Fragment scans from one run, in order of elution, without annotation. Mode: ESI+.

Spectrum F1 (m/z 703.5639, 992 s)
Minor:
186.0587	684.6573	703.5552
Intermediate:
185.0746	685.6795
Dominant:
184.0658

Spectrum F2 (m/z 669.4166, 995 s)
Intermediate:
284.3234	312.3639	325.2512	367.2744	381.2095	397.3480	409.2970	423.3040	425.2857	437.3172	439.4168	467.3483	481.2161	497.4029	539.3112	581.4055	609.3828	652.5037
Dominant:
283.2754	311.3482	611.3910	651.3566

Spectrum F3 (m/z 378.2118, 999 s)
Minor:
95.0383
Intermediate:
97.1327	109.0410	111.0868	113.1130	115.1245	123.0574	141.0993	157.0312	231.0983	248.1470	289.2931	318.1586	319.2686	332.3499	334.3156	342.3204	343.2611	359.3492
Dominant:
99.0666	360.3060	361.2939

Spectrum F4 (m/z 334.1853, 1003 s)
Minor:
203.2425	276.2660
Intermediate:
97.0568	99.0773	101.0545	111.1331	113.1453	115.0146	123.1288	149.0903	157.1506	167.0554	169.1522	171.1878	204.1652	215.1335	274.2692	298.3351	299.2664	306.3169
Dominant:
316.2397	317.1616

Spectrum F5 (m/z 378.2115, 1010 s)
Intermediate:
101.1173	113.1099	115.0573	139.1850	142.1362	157.1691	159.1323	169.1207	195.1859	203.2480	248.2077	289.2152	290.1972	318.3175	320.2815	333.3557	334.3441	342.3505	343.2455
Dominant:
99.0637	360.3130	361.1829

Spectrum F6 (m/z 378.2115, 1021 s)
Intermediate:
101.1181	109.1181	111.0987	113.1062	125.1242	137.1380	141.1114	155.1608	157.0748	195.1644	231.1713	248.1572	317.2219	318.2578	320.3605	343.2199	359.3267
Dominant:
99.0210	115.1286	123.0054	360.2782	361.2973

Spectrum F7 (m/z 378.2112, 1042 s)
Minor:
195.1642	290.3067
Intermediate:
95.0933	97.0842	109.1130	111.0788	113.1512	115.0923	123.0787	141.1805	157.1449	248.2229	285.1482	289.2581	315.2683	318.1039	343.3626	359.3260	369.2580
Dominant:
99.0627	360.3916	361.2427

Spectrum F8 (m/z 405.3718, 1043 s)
Minor:
137.0784	165.1714	167.1209	179.1415	347.3051	388.2831
Intermediate:
151.1365	181.1475	195.1434	209.1635	223.1958	237.2024	251.2017	265.2650	279.2492	293.2634	307.2782	321.3196	335.3005
Dominant:
139.0753	349.3219	387.4032

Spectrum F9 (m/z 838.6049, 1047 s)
Minor:
184.1189	478.4674	502.4515	524.2885	526.5281	533.3514	582.6191	584.6548	653.7142	655.5960	686.5699	696.6185	697.8182	795.5980	806.8640	820.6919	821.7081
Intermediate:
778.7092	779.8202	802.6542	803.7941
Dominant:
780.7555

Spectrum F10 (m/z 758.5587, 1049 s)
Minor:
185.9982
Intermediate:
185.0490
Dominant:
184.0537

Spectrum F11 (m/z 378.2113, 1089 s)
Minor:
85.0422	151.0597	195.1346	320.2133	321.3064	342.6909
Intermediate:
97.0944	111.1128	113.1163	115.1197	123.1556	141.1312	155.0957	157.0379	248.2036	290.2715	318.2336	343.3808	359.3978
Dominant:
99.1037	360.2921	361.3043

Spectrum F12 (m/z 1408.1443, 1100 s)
Minor:
685.6981	686.6826	717.7258	718.7250	886.2489
Intermediate:
705.6072	888.7251
Dominant:
703.7577	704.6561	886.9683	887.8043

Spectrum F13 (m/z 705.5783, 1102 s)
Minor:
187.0337	688.6545	689.6653
Intermediate:
185.0430	186.0431
Dominant:
184.0697

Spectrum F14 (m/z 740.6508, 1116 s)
Minor:
186.0651	599.5966	710.8854	721.6760
Intermediate:
185.0474	722.7299
Dominant:
184.0148

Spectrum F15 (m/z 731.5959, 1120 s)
Minor:
124.9996
Intermediate:
185.0766	186.0773
Dominant:
184.0730

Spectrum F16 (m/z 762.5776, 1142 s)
Minor:
124.9996	187.0809
Intermediate:
185.0767	186.0775
Dominant:
184.0731

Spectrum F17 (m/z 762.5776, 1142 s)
Minor:
187.0860
Intermediate:
185.0405	186.0653
Dominant:
184.0438

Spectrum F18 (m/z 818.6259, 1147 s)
Minor:
635.7300	781.7048	783.0733	801.7756
Intermediate:
759.6867	760.7253
Dominant:
184.0521	780.7406

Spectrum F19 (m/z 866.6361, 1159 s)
Minor:
584.2175	586.4646	601.7122	683.6041	725.6599	780.6152	849.7041
Intermediate:
502.3704	504.4351	781.7092	807.7220
Dominant:
806.7369	808.7068

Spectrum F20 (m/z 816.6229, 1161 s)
Minor:
502.4820	503.3292	504.4464	505.5590	506.5268	633.6621	663.4597	664.2067	756.5257	773.6451	775.8871
Intermediate:
550.4996	674.8614	675.6985	757.6603	758.7037
Dominant:
184.0816

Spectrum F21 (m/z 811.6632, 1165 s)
Minor:
670.0043	750.7646	751.6089	781.5730
Intermediate:
185.0738	186.0354
Dominant:
184.0572	753.7081

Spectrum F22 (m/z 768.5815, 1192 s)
Minor:
186.0593	526.3734	527.4087	528.5065	585.6675	708.6711	709.6191
Intermediate:
185.0495
Dominant:
184.0771

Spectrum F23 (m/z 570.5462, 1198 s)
Minor:
121.1608	123.0833	135.1677	137.1755	151.1743	207.2564	271.3195	283.3242	311.3216	514.5992	552.4997	562.1086
Intermediate:
254.3219	496.6070	553.5815
Dominant:
225.2154	272.3161

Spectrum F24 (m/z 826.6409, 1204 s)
Minor:
184.1238	462.4590	463.4644	464.4652	528.4368	546.3400	643.6376	695.6307	744.9123	766.6414	773.9437	783.7957	790.7950	794.8783	800.1075	808.8923	809.6918	817.3509
Intermediate:
768.6851	808.1507
Dominant:
767.6306	826.6501

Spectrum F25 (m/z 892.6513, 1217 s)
Minor:
490.3402	554.4111	760.9012	832.6546	833.6160	874.6714
Intermediate:
761.6776
Dominant:
834.6584

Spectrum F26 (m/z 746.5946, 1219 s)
Minor:
186.0672	386.2629	481.3962	605.6068	623.5742
Intermediate:
185.0666
Dominant:
184.0848	703.5710

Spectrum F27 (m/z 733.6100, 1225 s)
Intermediate:
185.0768	186.0774
Dominant:
184.0731

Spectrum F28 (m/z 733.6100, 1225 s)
Minor:
186.0685
Intermediate:
185.0727	715.7233
Dominant:
184.0666

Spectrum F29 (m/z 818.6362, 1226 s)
Minor:
689.4099	690.2578	758.5843	801.1031
Intermediate:
184.1504	759.5900
Dominant:
760.6450

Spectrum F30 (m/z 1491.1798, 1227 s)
Minor:
745.8074	774.7654	863.9379	914.7610	943.2345
Dominant:
731.7430	760.7452	943.8436

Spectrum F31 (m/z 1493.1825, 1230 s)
Minor:
774.7999	775.7441	776.6772	863.8734	1433.2817
Intermediate:
731.6741	733.8822	762.6874	945.7595
Dominant:
732.8163	760.7803	761.7038	943.7124	944.7672

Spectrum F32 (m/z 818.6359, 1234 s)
Minor:
690.2524
Intermediate:
184.1284	759.6370
Dominant:
760.7513

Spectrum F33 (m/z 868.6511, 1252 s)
Minor:
506.5378	584.4778	685.7375	850.1345
Intermediate:
502.5155	808.7234	809.7139
Dominant:
810.7631

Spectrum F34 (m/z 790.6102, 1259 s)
Minor:
124.9997	187.0810
Intermediate:
185.0768	186.0776
Dominant:
184.0732

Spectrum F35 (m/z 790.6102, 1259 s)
Minor:
187.0905
Intermediate:
185.0750	186.0696
Dominant:
184.0677

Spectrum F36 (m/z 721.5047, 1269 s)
Minor:
355.2374	375.3513	381.1835	397.3129	473.3506	491.2758	493.4017	495.5190	505.3572	506.2789	522.5756	580.7307	591.4630	633.4615	663.4402	694.8782
Intermediate:
185.2187	575.7137	703.6455	704.8152
Dominant:
184.0640	597.3812

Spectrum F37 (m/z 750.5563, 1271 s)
Minor:
124.9998	186.0776	361.2722	387.2869	604.5360	625.5175	626.5212
Intermediate:
146.9817	185.0768
Dominant:
184.0730

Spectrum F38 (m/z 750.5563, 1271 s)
Minor:
359.3132	364.2934	387.3435	392.3340	603.6711	604.6537	609.6990	651.6088	663.6256	706.5856	707.6727	731.8322	732.7128
Intermediate:
185.0916	390.3109
Dominant:
184.0793	625.6392	626.6365

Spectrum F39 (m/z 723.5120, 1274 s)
Minor:
285.3454	479.3816	506.5740	535.4814	577.5522	607.4948	661.6760	662.7587	665.5383	704.6549
Intermediate:
184.0259	185.0796	186.1089	576.7889	598.7613	625.6245	706.5976	714.5001
Dominant:
599.6124	663.6202	664.5707	705.6257

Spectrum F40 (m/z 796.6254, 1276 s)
Minor:
198.0869	613.5812	654.6649
Intermediate:
655.6401	737.5378
Dominant:
184.0809

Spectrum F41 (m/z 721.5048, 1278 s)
Intermediate:
185.0768	186.0774
Dominant:
184.0732

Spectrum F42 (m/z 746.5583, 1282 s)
Minor:
505.4367	603.7047	604.5961	727.7094	728.7795
Intermediate:
185.0583	605.6005
Dominant:
184.0962

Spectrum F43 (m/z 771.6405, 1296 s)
Minor:
710.6042	712.6100
Intermediate:
711.5965	753.6766
Dominant:
184.0549

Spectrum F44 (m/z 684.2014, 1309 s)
Minor:
147.0656	167.0552	207.0322	223.0634	266.9988	295.1031	415.0359	418.9955	475.0025
Intermediate:
149.0448	221.0843	225.0428	239.0946	266.2837	281.0507	285.0092	299.0614	400.9843	429.0883
Dominant:
341.0175	355.0696	359.0280

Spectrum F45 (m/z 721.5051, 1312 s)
Minor:
433.4279	463.4273	493.4190	505.3806	533.4790	547.0130	591.4773	633.0117	639.5498	645.6606	678.8145	686.6525	702.8571	704.8162
Intermediate:
185.1040	575.6560	597.6652	661.5701	663.6951	694.8064	703.6703
Dominant:
184.1237

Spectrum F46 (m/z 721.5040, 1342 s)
Minor:
465.5298	483.3701	493.4147	517.5115	565.5547	575.5573	579.7087	591.3988	597.6124	615.6564	633.3105	647.5020	675.6967	685.9006	702.6872	704.7029
Intermediate:
184.0314	661.6432	663.4791	703.6940
Dominant:
425.4650	580.6155

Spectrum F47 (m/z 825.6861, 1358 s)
Minor:
185.0336	642.6259	764.9117	795.5475	796.4545
Intermediate:
765.7126	766.6567	807.7623
Dominant:
184.0626

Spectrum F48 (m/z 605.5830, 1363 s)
Minor:
300.3064	569.8243	586.7971
Dominant:
299.3318	346.3825	570.6409	588.5856

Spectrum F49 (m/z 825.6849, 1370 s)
Minor:
764.6115	796.4584
Intermediate:
765.6690	766.6525	807.7511
Dominant:
184.0569

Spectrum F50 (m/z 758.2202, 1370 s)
Minor:
147.0655	167.0553	207.0323	223.0637	266.9987	326.9655	400.9845	429.0881	475.0035
Intermediate:
149.0448	221.0843	225.0428	239.0947	285.0093	341.0176	344.9762	355.0697	359.0280	415.0363
Dominant:
184.0732	281.0507	299.0614

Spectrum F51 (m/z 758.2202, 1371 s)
Minor:
221.0728	265.0480	267.0392	359.0666	415.0292	698.6376	739.6739	740.6970	741.3031
Intermediate:
184.0758	299.0377	341.0128	355.0670	616.6243
Dominant:
281.0547	429.0825	503.1006

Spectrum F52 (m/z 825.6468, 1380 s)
Minor:
185.0848	198.1074	765.7720	766.7571	796.3763
Dominant:
184.0897

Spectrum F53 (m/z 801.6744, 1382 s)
Minor:
783.7419	801.6650
Intermediate:
185.0436	782.7338
Dominant:
184.0757

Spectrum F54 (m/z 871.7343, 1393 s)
Minor:
283.3211	459.3134	597.4865	612.8846	631.4540	685.7855	695.8925	748.7664	797.8143	809.7192	828.1237	836.7724	839.9408	854.7338
Intermediate:
633.4741	687.9698	813.7394	835.8605	853.3492	853.9614
Dominant:
688.6461	812.6155

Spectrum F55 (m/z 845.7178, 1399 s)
Minor:
136.8956	152.8493	185.0771	243.0563	264.2680	322.9898	390.3705	426.9793	491.7951	501.8930	520.8282	521.3323	521.8284	525.6137	613.6179	626.1898	630.6136	662.5031	705.7380
Intermediate:
104.1067	612.6062
Dominant:
184.0731

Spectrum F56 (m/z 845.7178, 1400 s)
Minor:
521.4592	590.8295	662.6395	676.2557	733.5315	785.7036	809.8067	810.8369	815.0359
Intermediate:
184.1725	530.5128	607.5617	612.7203	630.7764	631.7095	786.8596	807.1981	827.0679	827.8188	837.3150
Dominant:
816.3804	836.4890

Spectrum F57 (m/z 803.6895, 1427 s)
Minor:
186.0443	785.8345
Intermediate:
185.0500	784.8312
Dominant:
184.0862

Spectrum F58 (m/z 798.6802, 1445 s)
Minor:
125.0001	185.0764	579.0786	615.6313
Intermediate:
264.2676
Dominant:
184.0730

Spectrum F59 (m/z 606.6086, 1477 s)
Minor:
95.0853	224.2372	225.2412	238.2433	251.2568	255.2511	284.2944	341.3601
Intermediate:
236.2371	237.2405	252.2689	253.2719	254.2481	266.2852	282.2788	283.2824	340.3567	587.5961	588.6058	606.6152
Dominant:
264.2683	265.2717

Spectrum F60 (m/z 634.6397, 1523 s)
Minor:
254.2752	284.2849	368.3885	369.3922	615.6250	634.6440
Intermediate:
252.2686	253.2719	266.2758	282.2789	283.2824	616.6373
Dominant:
264.2684	265.2717

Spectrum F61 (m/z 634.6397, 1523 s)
Minor:
282.2970	283.3026	284.2931	368.4203	369.4129
Intermediate:
264.3223	266.2708	603.6932	604.6799	634.6368
Dominant:
265.2845	615.6963	616.6794

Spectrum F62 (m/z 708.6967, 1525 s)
Minor:
309.3676	311.3664	411.4855	452.4365	508.5248	578.5068	594.6465	607.6418	623.5232	651.5544	652.5002	664.5048	672.4791	673.5318
Intermediate:
632.6786	648.4982	649.4163	689.7502	691.6098
Dominant:
650.6675	663.4673	690.7560

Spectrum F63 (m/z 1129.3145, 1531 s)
Intermediate:
147.0658	207.0317	222.0847	239.0949	282.0508	300.0615	342.0175	344.9755	356.0705	357.0687	360.0288	361.0247	415.0369
Dominant:
149.0447	221.0841	225.0428	281.0506	285.0092	299.0614	341.0173	355.0697	359.0283

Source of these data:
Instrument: LTQ Velos ETD
Method: LC-MS/MS lipidomics positive mode
Run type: pooled QC
Project: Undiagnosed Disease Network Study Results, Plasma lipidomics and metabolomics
